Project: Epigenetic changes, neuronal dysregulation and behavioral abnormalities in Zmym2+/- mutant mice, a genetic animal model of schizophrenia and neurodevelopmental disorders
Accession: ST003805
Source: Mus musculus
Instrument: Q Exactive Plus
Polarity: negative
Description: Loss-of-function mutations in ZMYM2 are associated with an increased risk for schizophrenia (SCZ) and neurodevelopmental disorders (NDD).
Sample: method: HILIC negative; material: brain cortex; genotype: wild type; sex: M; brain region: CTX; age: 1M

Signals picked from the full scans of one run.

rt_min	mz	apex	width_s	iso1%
2.78	179.050	1.2e6	3	-
2.78	225.062	2.7e5	9	-
2.78	142.023	1.3e5	1	-
2.79	179.067	8.3e5	8	-
2.79	161.039	1.3e5	2	-
2.79	131.066	1.1e6	12	-
2.79	309.174	2.3e5	3	-
2.79	748.527	2.1e5	2	-
2.79	528.310	1.1e6	5	31
2.79	482.316	2.0e5	4	-
2.80	747.521	3.1e5	3	-
2.81	464.315	3.4e5	4	29
2.81	88.038	5.7e5	5	-
2.81	88.038	4.3e5	6	-
2.81	677.333	1.4e5	5	-
2.82	97.988	1.1e6	5	-
2.82	88.032	1.2e5	4	-
2.82	462.299	7.0e5	4	30
2.82	299.109	5.3e5	3	-
2.82	279.164	1.8e5	3	-
2.82	301.106	1.8e5	4	-
2.82	126.003	1.4e5	12	-
2.83	436.284	6.9e5	4	22
2.83	261.132	4.4e5	5	-
2.83	89.037	3.0e5	11	-
2.84	263.132	3.4e5	3	-
2.84	97.028	2.8e5	9	-
2.84	430.149	1.3e5	12	-
2.84	392.202	3.0e5	7	-
2.85	390.269	3.0e5	3	-
2.85	98.025	2.0e5	8	-
2.85	125.024	9.0e5	2	-
2.85	450.263	1.6e5	5	-
2.86	388.253	3.8e5	3	22
2.86	168.990	2.3e5	3	-
2.86	476.279	2.1e5	4	-
2.86	434.238	1.7e5	3	-
2.86	418.200	1.5e5	3	-
2.86	410.238	8.5e5	3	26
2.86	364.232	6.7e5	16	15
